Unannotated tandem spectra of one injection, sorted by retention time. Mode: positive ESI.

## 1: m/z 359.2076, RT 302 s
163.0732 [100] 341.1947 [41] 143.0728 [23] 357.2444 [21] 147.0488 [21] 357.1964 [20] 105.0319 [18] 87.0466 [17]
186.1188 [16] 162.0835 [15] 303.2342 [15] 123.0831 [14] 149.0925 [13] 168.1405 [13] 215.0298 [12] 163.0388 [12]
290.2045 [12] 149.0633 [11] 340.2980 [11] 357.2741 [11] 235.1103 [11] 277.2255 [11]

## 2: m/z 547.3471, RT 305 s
337.1053 [100] 545.3476 [19] 338.1049 [16] 335.2204 [14] 233.0835 [11] 233.0666 [10] 544.4324 [6] 529.3371 [6]
544.3253 [5] 193.1048 [5] 246.1328 [5] 261.1115 [5] 329.1601 [5] 147.1198 [5] 511.3059 [5] 529.2873 [5]
309.2165 [5] 101.0552 [5] 211.1018 [4] 359.2098 [4] 144.1361 [4] 338.1922 [4]

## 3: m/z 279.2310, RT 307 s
277.2196 [100] 113.0937 [98] 261.2255 [97] 95.0847 [66] 92.0574 [58] 81.0685 [57] 79.0558 [49] 243.1989 [48]
142.1559 [47] 243.2154 [46] 133.0923 [45] 199.0630 [42] 142.0995 [40] 167.0754 [40] 169.1260 [40] 150.1289 [40]
154.1302 [40] 232.2016 [40] 105.0327 [39] 114.1078 [38] 175.1532 [37] 119.0846 [36]

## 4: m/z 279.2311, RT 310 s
279.2282 [100] 277.2173 [63] 205.0838 [20] 119.0868 [19] 182.1239 [19] 259.1980 [19] 176.1073 [18] 192.1563 [18]
261.1912 [17] 164.1112 [17] 263.2391 [17] 261.2269 [17] 141.0917 [16] 240.0973 [16] 207.0936 [15] 149.0223 [14]
196.9902 [14] 105.0694 [13] 175.1525 [13] 237.1331 [13] 263.1948 [13] 162.1378 [13]

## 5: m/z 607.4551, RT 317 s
295.2242 [100] 277.2159 [65] 296.2274 [26] 195.1372 [16] 489.3546 [12] 279.2347 [10] 278.2151 [8] 213.1503 [8]
297.2310 [7] 249.2157 [5] 189.1168 [4] 471.3452 [4] 159.1162 [4] 490.3676 [4] 335.2230 [4] 196.1474 [4]
177.1306 [3] 293.2145 [3] 107.0818 [3] 277.1400 [3] 427.3404 [3] 461.3640 [3]

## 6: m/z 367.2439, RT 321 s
365.1353 [100] 365.2315 [48] 367.2409 [35] 293.2151 [12] 231.0526 [7] 277.1586 [7] 212.1236 [6] 97.1011 [5]
249.1337 [5] 123.1112 [5] 211.0902 [5] 127.1046 [5] 331.2326 [5] 229.0827 [5] 181.1102 [5] 331.2014 [5]
106.0491 [5] 314.1990 [5] 365.0084 [5] 293.1442 [4] 131.0053 [4] 179.1015 [4]

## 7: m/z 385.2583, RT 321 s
293.2049 [100] 367.2454 [72] 385.2630 [25] 383.2547 [23] 368.2413 [16] 177.1290 [14] 266.1746 [13] 369.2370 [13]
330.2071 [12] 200.1598 [12] 368.2120 [12] 275.2045 [12] 294.2164 [11] 83.0916 [10] 187.1058 [10] 211.1622 [10]
383.1476 [9] 130.1179 [9] 369.1962 [9] 96.0828 [9] 193.1747 [9] 213.1667 [9]

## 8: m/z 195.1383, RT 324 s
195.1351 [100] 93.0689 [32] 111.0759 [28] 177.1267 [25] 149.1315 [17] 109.1013 [16] 81.0770 [16] 97.0688 [16]
133.1053 [15] 135.1216 [15] 120.0879 [14] 85.0673 [13] 135.0956 [13] 159.0836 [13] 95.0842 [12] 149.1128 [11]
114.0651 [11] 108.0877 [10] 179.1032 [10] 109.0904 [10] 167.1507 [10] 107.0894 [9]

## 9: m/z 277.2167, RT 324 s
259.1250 [100] 259.1885 [100] 259.2033 [92] 181.1180 [90] 105.0706 [88] 243.1579 [87] 98.1109 [83] 261.2156 [80]
177.1211 [79] 193.1249 [79] 113.0959 [78] 152.0760 [76] 97.0692 [72] 271.1080 [71] 151.1161 [70] 137.0922 [67]
177.1760 [66] 103.0506 [64] 91.0415 [62] 162.0818 [62] 92.0545 [61] 93.0710 [60]

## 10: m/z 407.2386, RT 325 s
405.2229 [100] 405.1990 [84] 148.0627 [71] 405.3252 [59] 405.2636 [58] 263.2379 [55] 389.2708 [45] 391.2516 [44]
390.3097 [44] 130.0524 [39] 321.1472 [38] 83.0592 [38] 245.1573 [37] 169.0983 [37] 387.2171 [36] 330.1469 [35]
362.1447 [34] 125.1013 [33] 390.2603 [33] 275.1667 [31] 388.2334 [31] 396.1508 [31]

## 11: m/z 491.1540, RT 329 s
334.0900 [100] 105.0345 [62] 160.9890 [48] 149.0596 [36] 355.2261 [29] 371.0690 [23] 475.0834 [23] 489.2938 [23]
475.1219 [23] 335.1597 [22] 267.0642 [20] 285.0675 [19] 178.9843 [17] 373.2153 [17] 179.0119 [16] 335.0990 [16]
372.0766 [16] 294.2013 [15] 85.0168 [14] 476.1019 [13] 335.0651 [13] 345.0550 [13]

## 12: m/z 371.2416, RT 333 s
371.2401 [100] 189.1088 [10] 127.1127 [7] 227.1285 [7] 125.0908 [6] 107.0896 [6] 97.1000 [5] 171.0720 [4]
369.2609 [4] 353.2584 [4] 127.0787 [3] 351.2556 [3] 153.1283 [3] 105.0362 [3] 326.2563 [3] 109.0789 [2]
142.0004 [2] 147.0626 [2] 197.1209 [2] 293.2112 [2] 109.1049 [2] 271.1447 [2]

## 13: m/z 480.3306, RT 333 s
480.3327 [100] 478.3026 [13] 311.2522 [12] 464.3131 [11] 478.2373 [10] 308.2210 [9] 298.2303 [8] 172.1140 [8]
254.2056 [7] 477.2695 [7] 172.1343 [6] 282.2347 [6] 311.2113 [6] 198.1497 [6] 364.2296 [6] 262.2156 [6]
310.2493 [6] 255.1965 [6] 337.2650 [6] 293.2167 [6] 419.3150 [6] 309.2120 [5]

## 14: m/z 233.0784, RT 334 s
233.0803 [100] 217.1917 [13] 178.0935 [3] 163.0394 [3] 121.1045 [3] 151.1341 [3] 167.1101 [3] 217.1583 [3]
228.0972 [3] 203.1043 [2] 215.1826 [2] 147.1187 [1] 221.2347 [1] 81.0682 [1]

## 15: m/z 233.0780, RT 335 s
233.0774 [100] 96.0828 [4] 217.0575 [4] 209.0516 [4] 95.0901 [4] 215.0391 [2] 217.1770 [2]

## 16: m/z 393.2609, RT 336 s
391.2452 [100] 391.3450 [45] 294.2350 [42] 391.1656 [35] 173.0913 [33] 162.0918 [32] 345.2309 [31] 156.0741 [30]
297.2541 [30] 139.0752 [28] 233.1140 [28] 139.1059 [27] 211.1567 [26] 292.2122 [26] 296.1410 [26] 99.0341 [26]
198.0868 [26] 315.2019 [25] 358.2557 [25] 105.0786 [25] 168.1165 [25] 250.1544 [25]

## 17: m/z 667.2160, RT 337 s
337.1026 [100] 338.1005 [20] 337.2360 [12] 353.0936 [10] 233.0792 [8] 351.2074 [7] 665.4642 [6] 339.2581 [5]
354.1060 [5] 339.2402 [5] 336.2200 [5] 211.0906 [5] 353.2255 [4] 665.3633 [4] 340.2523 [4] 665.4121 [4]
425.2455 [4] 338.0427 [4] 349.1882 [4] 227.1322 [3] 355.2260 [3] 373.1876 [3]

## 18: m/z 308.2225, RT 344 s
291.2047 [100] 164.0998 [90] 192.1357 [82] 290.2210 [76] 164.1157 [73] 107.0767 [70] 113.1015 [69] 177.0925 [57]
193.1128 [57] 291.2310 [54] 95.0709 [50] 209.1540 [48] 165.1040 [45] 195.1173 [45] 247.0433 [45] 284.0463 [45]
172.1407 [42] 183.0972 [41] 178.0352 [40] 192.1018 [39] 193.8325 [39] 208.1282 [39]

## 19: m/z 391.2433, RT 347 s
391.2419 [100] 263.2391 [9] 303.2350 [6] 355.2782 [5] 264.2333 [4] 373.2647 [3] 245.2195 [3] 121.0705 [3]
179.1805 [3] 207.1625 [3] 337.1947 [3] 246.1729 [2] 337.1494 [2] 220.0953 [2] 355.1808 [2] 389.1823 [2]
228.1530 [2] 389.2374 [2] 329.2110 [2] 312.3036 [2] 327.1860 [2] 265.2193 [2]

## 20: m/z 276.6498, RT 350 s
235.0934 [100] 121.0843 [85] 151.1115 [85] 91.0531 [80] 241.2074 [75] 105.0321 [70] 237.1816 [69] 92.0560 [68]
149.0534 [68] 183.1750 [68] 275.1443 [65] 182.1544 [64] 257.2154 [62] 215.0261 [59] 95.0893 [58] 208.1411 [57]
184.1740 [56] 177.1288 [52] 135.0865 [51] 146.0436 [48] 156.1129 [48] 209.1473 [48]

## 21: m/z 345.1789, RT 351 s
345.1738 [100] 163.0747 [72] 289.1191 [12] 165.0806 [10] 105.0333 [9] 164.0757 [7] 115.0752 [6] 229.0437 [4]
97.1067 [4] 163.0215 [4] 177.1628 [4] 327.2230 [4] 306.1304 [4] 255.2292 [4] 261.0721 [3] 275.2269 [3]
343.2310 [3] 290.1158 [3] 217.1886 [3] 327.1849 [3] 247.1391 [3] 279.2099 [3]

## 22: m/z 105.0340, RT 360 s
105.0339 [100] 95.0252 [11]

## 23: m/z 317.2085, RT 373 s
317.2073 [100] 149.0601 [24] 105.0315 [4] 150.0608 [2] 121.0969 [2] 171.1293 [2] 111.1204 [1] 271.2038 [1]
251.2455 [1] 167.1505 [1] 168.1414 [1] 263.1969 [1] 97.0822 [1] 106.0376 [1] 165.1651 [1] 151.0601 [1]
157.1282 [1] 245.2232 [1] 261.1333 [1] 299.1451 [1] 281.2522 [1] 277.2164 [1]

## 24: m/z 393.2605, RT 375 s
393.2614 [100] 375.2779 [7] 335.1475 [6] 265.2444 [5] 241.1909 [5] 297.2443 [5] 355.2293 [5] 255.0234 [5]
241.2160 [5] 94.0792 [4] 242.2094 [4] 182.0772 [4] 253.1933 [4] 391.2251 [4] 179.1077 [4] 375.2408 [4]
336.1534 [4] 377.2450 [4] 252.1759 [4] 362.2345 [4] 167.0259 [3] 319.2326 [3]

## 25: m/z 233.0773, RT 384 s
233.0792 [100] 95.0825 [12] 123.1219 [12] 152.1537 [9] 163.1463 [8] 131.0797 [7] 121.0945 [7]

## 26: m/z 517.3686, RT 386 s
517.3698 [100] 89.0616 [5] 515.3896 [5] 245.1380 [4] 221.1373 [4] 177.1125 [4] 514.3651 [4] 515.3179 [4]
133.0815 [3] 515.2716 [3] 189.1003 [3] 233.0679 [2] 508.9436 [2] 208.1373 [2] 498.2657 [2] 508.3223 [2]
165.0743 [2] 509.2847 [2] 283.1558 [2] 109.1051 [2] 247.1328 [2] 155.0971 [2]

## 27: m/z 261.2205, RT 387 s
261.2236 [100] 120.0814 [48] 243.2056 [44] 229.1308 [31] 243.1777 [30] 245.1896 [24] 202.1195 [18] 259.2030 [14]

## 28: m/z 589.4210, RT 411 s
589.4189 [100] 409.3461 [14] 410.3562 [6] 409.2953 [4] 587.4205 [3] 587.3160 [3] 410.3118 [3] 163.0793 [3]
433.2692 [2] 587.3535 [2] 429.3669 [2] 586.4615 [2] 158.0948 [2] 295.2442 [2] 243.1288 [2] 293.2089 [2]
435.3031 [2] 568.3842 [2] 571.4316 [2] 573.4496 [2] 203.1441 [2] 253.1237 [2]

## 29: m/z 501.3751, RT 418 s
501.3729 [100] 498.2737 [20] 499.2759 [7] 499.3628 [6] 293.1888 [2] 219.0244 [2] 498.2095 [2] 191.1810 [2]
498.3428 [2] 295.2295 [2] 177.1312 [1] 387.1397 [1] 245.2372 [1] 189.0698 [1] 278.2345 [1] 335.2143 [1]
367.1606 [1] 163.1507 [1] 137.1100 [1] 177.1648 [1] 347.1441 [1] 170.0571 [1]

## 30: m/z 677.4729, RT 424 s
677.4777 [100] 365.1367 [83] 337.1002 [34] 366.1429 [17] 675.4497 [10] 338.0995 [9] 675.4999 [9] 675.3863 [5]
674.4647 [5] 675.3221 [4] 395.2529 [3] 393.2589 [3] 659.4410 [3] 361.2761 [3] 371.2282 [3] 175.1157 [3]
657.4305 [3] 256.1346 [2] 366.1046 [2] 189.1039 [2] 279.2342 [2] 91.0572 [2]

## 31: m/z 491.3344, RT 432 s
491.3348 [100] 211.0947 [84] 212.1039 [17] 319.2304 [17] 247.1201 [15] 489.3656 [14] 139.1545 [9] 223.2002 [9]
489.3167 [9] 229.1083 [8] 475.3483 [7] 489.2726 [7] 265.1617 [7] 276.2068 [7] 243.1769 [7] 325.2623 [7]
471.3942 [7] 109.1040 [7] 489.4373 [7] 178.0935 [6] 317.2032 [6] 465.3917 [6]

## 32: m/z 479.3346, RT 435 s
207.1023 [100] 423.1940 [41] 463.3216 [38] 477.3061 [37] 167.0657 [33] 99.0791 [28] 225.1096 [23] 325.1702 [22]
443.3713 [21] 387.3142 [21] 263.1594 [21] 180.1401 [20] 225.1609 [19] 193.1402 [19] 365.2779 [19] 223.1697 [18]
461.2990 [18] 123.1109 [18] 155.0732 [18] 477.2286 [18] 164.0599 [17] 423.2251 [17]

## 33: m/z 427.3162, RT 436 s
285.1835 [100] 411.3610 [91] 412.3669 [73] 409.2975 [69] 325.2452 [54] 231.2077 [52] 299.2581 [52] 95.0819 [52]
237.2024 [45] 144.0694 [44] 243.1318 [44] 144.1035 [40] 285.2505 [39] 381.3053 [39] 81.0631 [39] 161.1142 [39]
179.1753 [38] 225.0938 [38] 329.2946 [37] 133.1026 [37] 205.1802 [37] 339.2946 [37]

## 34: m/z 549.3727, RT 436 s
547.3578 [100] 337.1096 [30] 547.2736 [20] 546.4053 [14] 546.3467 [11] 233.0833 [10] 350.2223 [9] 151.1124 [9]
243.0977 [8] 234.1944 [7] 279.2349 [7] 410.1516 [7] 221.1567 [6] 351.2247 [6] 270.1740 [6] 171.0651 [6]
223.1414 [6] 243.1295 [6] 234.1589 [6] 265.1520 [6] 267.1609 [6] 343.2024 [6]

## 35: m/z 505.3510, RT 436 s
505.3487 [100] 502.3654 [11] 503.3315 [10] 503.3668 [7] 245.1390 [5] 239.0838 [4] 279.2353 [4] 257.2002 [4]
503.2780 [4] 246.1517 [3] 195.0971 [3] 272.0547 [3] 136.1149 [3] 337.1508 [3] 95.0897 [3] 227.1449 [3]
364.2640 [3] 230.1788 [3] 484.3735 [3] 339.1525 [3] 377.2776 [3] 462.3366 [3]

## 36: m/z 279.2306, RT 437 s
141.1270 [100] 119.0714 [90] 109.1009 [83] 97.1079 [82] 137.1324 [82] 95.0725 [73] 93.0761 [70] 123.0785 [69]
173.1322 [66] 91.0497 [65] 201.1476 [65] 263.2394 [65] 155.1540 [64] 191.1448 [62] 95.0831 [61] 151.1497 [57]
263.2100 [57] 121.1002 [56] 245.2325 [56] 261.1926 [53] 217.1894 [52] 167.0369 [51]

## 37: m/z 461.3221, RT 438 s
461.3221 [100] 423.3500 [11] 459.3041 [7] 459.3563 [7] 199.1462 [6] 440.3693 [5] 459.4027 [4] 181.0788 [4]
458.3550 [4] 257.1860 [3] 422.3459 [3] 409.3461 [3] 443.3265 [3] 443.3545 [3] 415.4106 [3] 166.0988 [3]
279.2340 [3] 220.1775 [3] 419.1677 [3] 421.3691 [3] 444.3856 [3] 427.3584 [3]

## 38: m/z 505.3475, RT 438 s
505.3439 [100] 503.3739 [20] 503.3332 [16] 331.2661 [5] 124.1212 [5] 207.0526 [5] 213.1413 [5] 201.1566 [4]
235.1366 [4] 103.0933 [4] 163.1498 [4] 327.2163 [4] 322.1413 [4] 189.0945 [4] 503.2437 [4] 411.2269 [4]
502.3886 [4] 175.1362 [4] 465.2850 [4] 277.1991 [4] 309.1485 [4] 332.2461 [4]

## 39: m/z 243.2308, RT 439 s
103.0756 [100] 85.0963 [54] 89.0691 [52] 198.1042 [48] 124.0696 [47] 153.1241 [45] 184.1305 [41] 133.0841 [34]
111.0703 [32]

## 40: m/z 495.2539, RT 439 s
495.2592 [100] 493.3455 [80] 479.3981 [40] 442.2050 [27] 479.3737 [27] 477.3639 [24] 277.2190 [23] 121.1034 [21]
311.2580 [21] 476.3440 [21] 212.0924 [17] 465.3756 [16] 385.1262 [16] 211.0975 [16] 177.1050 [16] 339.2902 [16]
492.3660 [15] 195.1054 [15] 476.2791 [15] 141.0886 [15] 285.2920 [15] 337.2307 [15]

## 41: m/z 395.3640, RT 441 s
395.3587 [100] 379.3134 [29] 201.1678 [25] 95.0868 [23] 281.2379 [21] 139.1517 [18] 393.2873 [18] 237.1485 [17]
357.3407 [17] 173.1233 [17] 105.0683 [16] 241.1655 [15] 287.2753 [15] 281.1899 [14] 145.1024 [14] 174.1374 [14]
267.2737 [14] 377.2889 [14] 337.1286 [14] 85.0658 [13] 364.3046 [13] 141.1652 [13]

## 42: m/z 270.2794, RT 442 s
270.2802 [100] 143.1119 [12] 187.1488 [9] 176.9565 [7] 267.0391 [6] 167.1481 [6] 185.1709 [6] 229.2173 [5]
233.2349 [5] 125.0943 [5] 200.2070 [5] 251.8125 [4] 135.1034 [4] 139.1479 [3] 200.1488 [3]

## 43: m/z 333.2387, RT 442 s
333.2355 [100] 149.0489 [26] 331.2544 [15] 234.1850 [11] 227.2063 [10] 145.0879 [10] 183.1391 [9] 223.2367 [9]
317.1758 [9] 247.0326 [9] 313.2696 [9] 331.2111 [9] 99.1221 [8] 240.2417 [8] 135.0855 [7] 249.1724 [7]
152.0624 [6] 297.1044 [3]

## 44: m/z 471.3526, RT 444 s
189.1112 [100] 171.1042 [18] 190.1155 [11] 469.3300 [7] 154.1234 [7] 125.0967 [5] 283.2548 [5] 189.1538 [4]
215.1389 [4] 469.3853 [3] 453.3056 [3] 311.2485 [3] 453.3380 [3] 107.0896 [3] 172.1049 [3] 213.1113 [3]
408.3216 [3] 187.0929 [3] 252.2353 [3] 97.0996 [3] 187.1229 [3] 283.1964 [3]

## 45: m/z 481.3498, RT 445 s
481.3432 [100] 479.3369 [43] 221.1155 [33] 439.3906 [27] 167.0622 [23] 439.3614 [21] 337.2407 [19] 325.2013 [19]
125.0956 [17] 337.3110 [14] 461.3238 [14] 479.2629 [14] 463.3777 [12] 263.2393 [12] 109.0994 [11] 293.2077 [11]
156.1028 [11] 101.0273 [10] 461.3496 [10] 93.0726 [10] 137.1239 [10] 433.3173 [10]

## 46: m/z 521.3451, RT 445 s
521.3453 [100] 519.3579 [22] 239.1072 [21] 519.4012 [18] 161.0943 [17] 518.3871 [16] 503.3757 [14] 238.0939 [12]
227.0950 [11] 194.1146 [11] 308.2679 [11] 240.1061 [11] 349.3209 [11] 483.2997 [11] 206.1571 [10] 99.0450 [10]
193.1347 [10] 279.2115 [10] 183.1331 [10] 189.1597 [10] 348.2969 [10] 107.0854 [10]

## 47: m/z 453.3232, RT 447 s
295.2275 [100] 435.3405 [99] 451.3255 [95] 451.2684 [93] 453.3258 [86] 437.3432 [74] 433.3441 [66] 436.3520 [63]
451.2254 [57] 133.0495 [56] 109.0896 [52] 179.1674 [49] 283.1741 [49] 387.3115 [49] 414.3337 [48] 196.2234 [46]
233.0696 [46] 417.3232 [46] 93.0680 [45] 203.1528 [45] 323.1375 [45] 270.1248 [43]

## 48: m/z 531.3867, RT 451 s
531.3893 [100] 313.2733 [37] 529.3658 [36] 275.1561 [29] 271.1947 [16] 529.3176 [14] 95.0888 [13] 109.1016 [13]
221.1672 [11] 252.0869 [11] 233.0857 [11] 151.0945 [11] 164.1466 [10] 463.3762 [10] 266.1404 [10] 511.3487 [10]
147.1138 [10] 345.2228 [10] 208.0905 [9] 528.3962 [9] 296.1883 [9] 217.1957 [9]

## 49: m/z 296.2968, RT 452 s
279.2275 [100] 277.2196 [82] 95.0758 [58] 163.1172 [58] 131.0788 [56] 150.0940 [51] 238.2152 [47] 151.1160 [47]
175.1457 [46] 278.7177 [45] 294.1931 [45] 177.1234 [42] 279.1922 [40] 183.1177 [39] 257.2443 [38] 163.1441 [36]
125.0946 [35] 176.1030 [35] 185.1227 [34] 181.1499 [33] 99.0893 [32] 114.0990 [32]

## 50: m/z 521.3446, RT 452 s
521.3519 [100] 377.2519 [47] 519.3858 [40] 221.1111 [29] 519.3057 [28] 145.1024 [20] 191.1143 [20] 378.2545 [18]
519.2641 [18] 518.3832 [18] 269.1774 [17] 139.0855 [16] 267.1710 [16] 505.3202 [16] 189.0984 [16] 222.1960 [16]
197.1684 [15] 207.1774 [15] 502.2978 [15] 103.0231 [15] 202.1236 [15] 315.2682 [15]

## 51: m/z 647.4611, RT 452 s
647.4530 [100] 645.4344 [83] 337.1090 [74] 281.1375 [36] 335.2219 [35] 221.1140 [33] 334.2147 [31] 250.1155 [30]
195.0981 [29] 263.1263 [24] 249.1052 [22] 333.1997 [22] 308.2203 [20] 349.2085 [20] 351.2181 [18] 630.4638 [18]
644.5110 [18] 629.4883 [18] 365.1392 [16] 290.2128 [16] 293.2113 [15] 319.2270 [15]

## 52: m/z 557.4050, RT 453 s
283.1574 [100] 539.3877 [91] 339.2801 [89] 275.1472 [60] 265.1440 [55] 540.3758 [54] 555.3966 [46] 521.3716 [38]
340.2930 [37] 301.1587 [29] 537.4284 [29] 313.2589 [25] 539.3166 [24] 227.1252 [22] 276.1554 [22] 182.1297 [21]
249.1501 [21] 181.1246 [20] 266.1522 [20] 261.1519 [20] 163.1057 [18] 168.1425 [18]

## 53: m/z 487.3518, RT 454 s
469.3441 [100] 209.0780 [81] 485.3043 [55] 231.1240 [53] 314.2745 [49] 212.1532 [41] 121.0782 [40] 485.3526 [39]
395.2777 [39] 313.2437 [38] 113.0844 [38] 138.1356 [38] 470.3600 [37] 107.0860 [36] 108.0777 [36] 313.2767 [35]
471.2320 [35] 365.2861 [34] 97.0670 [33] 172.1420 [33] 263.1820 [33] 201.1636 [32]

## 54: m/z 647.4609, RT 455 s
647.4597 [100] 337.1016 [74] 645.4326 [38] 250.1188 [32] 195.1012 [23] 207.0999 [21] 645.4753 [21] 629.4731 [19]
333.2065 [18] 645.3843 [17] 351.2105 [16] 249.1074 [15] 645.3390 [15] 349.2014 [15] 335.2159 [13] 221.1131 [13]
630.4764 [13] 251.1251 [12] 263.1270 [12] 351.2530 [11] 611.4645 [10] 319.2118 [10]

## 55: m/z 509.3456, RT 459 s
509.3444 [100] 507.3592 [14] 249.1346 [6] 263.2289 [5] 283.1581 [4] 473.3622 [4] 373.2284 [4] 173.1178 [4]
507.2512 [4] 493.3178 [3] 109.0965 [3] 467.3005 [3] 435.2993 [3] 500.1597 [3] 223.1641 [3] 506.3990 [3]
446.3156 [3] 506.3674 [3] 451.2382 [3] 392.2994 [3] 95.0902 [3] 107.0558 [3]

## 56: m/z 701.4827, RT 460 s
701.4764 [100] 699.4304 [22] 698.5410 [14] 321.1630 [9] 337.1001 [8] 339.2905 [6] 301.1582 [6] 698.4950 [6]
333.1987 [5] 683.4847 [5] 170.1568 [5] 405.2517 [5] 165.1565 [4] 405.2729 [4] 682.5634 [4] 202.0668 [4]
152.1315 [4] 549.3503 [4] 305.1905 [4] 462.2054 [4] 545.3964 [4] 401.2372 [4]

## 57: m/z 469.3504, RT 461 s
453.3398 [100] 279.2334 [69] 173.1149 [56] 453.3087 [53] 199.1178 [45] 205.1242 [44] 451.3494 [43] 425.3223 [40]
187.1490 [38] 451.4189 [38] 261.1046 [38] 171.1204 [36] 407.3204 [36] 331.1766 [33] 251.1376 [33] 189.1613 [31]
469.3441 [31] 431.3730 [31] 425.3501 [30] 155.1323 [29] 111.0803 [28] 231.1301 [28]

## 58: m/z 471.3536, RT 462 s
469.3430 [100] 425.3406 [43] 215.1263 [41] 453.3577 [41] 451.3261 [35] 338.2828 [34] 453.3244 [31] 341.2617 [31]
146.1248 [30] 453.0956 [30] 179.1031 [29] 99.0821 [28] 195.1078 [28] 188.1599 [27] 307.1545 [27] 148.0610 [26]
411.2930 [25] 217.1927 [25] 426.3298 [25] 263.2517 [24] 166.1090 [24] 201.1533 [24]

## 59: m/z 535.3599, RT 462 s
535.3625 [100] 533.3660 [31] 533.3972 [30] 532.3525 [12] 306.2015 [11] 361.2306 [11] 197.0655 [11] 163.1134 [10]
304.0369 [10] 340.2966 [9] 491.3058 [9] 265.2251 [9] 223.1268 [9] 494.3453 [8] 166.1482 [8] 234.1419 [8]
253.1083 [8] 403.3839 [8] 95.0810 [7] 277.2153 [7] 371.0928 [7] 339.2883 [7]

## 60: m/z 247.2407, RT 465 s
149.1314 [100] 121.1050 [82] 163.1418 [72] 95.0847 [70] 119.0874 [64] 93.0717 [60] 109.0988 [54] 205.1227 [47]
231.1481 [40] 177.1503 [37] 98.1012 [25]

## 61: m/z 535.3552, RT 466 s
535.3598 [100] 533.3495 [47] 532.3943 [27] 532.3676 [26] 335.2120 [25] 517.3748 [19] 519.3542 [19] 311.2622 [19]
312.1415 [18] 179.1043 [17] 103.0545 [16] 415.3716 [16] 533.4086 [16] 377.2757 [16] 133.0851 [16] 205.1863 [15]
223.0912 [15] 224.1738 [15] 491.4367 [14] 488.3347 [14] 425.3828 [14] 452.3979 [14]

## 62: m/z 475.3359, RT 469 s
475.3397 [100] 195.0980 [89] 473.3230 [17] 441.3754 [14] 473.3603 [13] 195.0624 [13] 196.1036 [11] 217.1465 [10]
303.2038 [10] 313.2753 [9] 213.1764 [9] 135.1171 [8] 209.1244 [7] 456.3868 [7] 455.3430 [7] 184.1334 [7]
99.0425 [7] 195.0403 [7] 459.3623 [6] 137.0944 [6] 239.1850 [6] 343.2704 [6]

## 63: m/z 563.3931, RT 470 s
207.1341 [100] 563.3945 [67] 265.2554 [38] 298.1403 [31] 207.0951 [24] 267.1594 [21] 251.1164 [16] 283.2623 [14]
561.4274 [13] 247.2419 [13] 409.2301 [12] 208.1357 [12] 204.1448 [11] 109.0633 [10] 252.1273 [10] 249.1459 [9]
337.2321 [9] 93.0701 [9] 179.1109 [9] 165.0929 [9] 266.1500 [9] 283.1571 [9]

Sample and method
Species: Homo sapiens
MS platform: maXis
This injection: treatment: decomposition of donor body outdoors; extract: 80% methanol; method: reverse phase C18, positive ESI, maXis II; clinical group: deceased; material: skin swab
Project: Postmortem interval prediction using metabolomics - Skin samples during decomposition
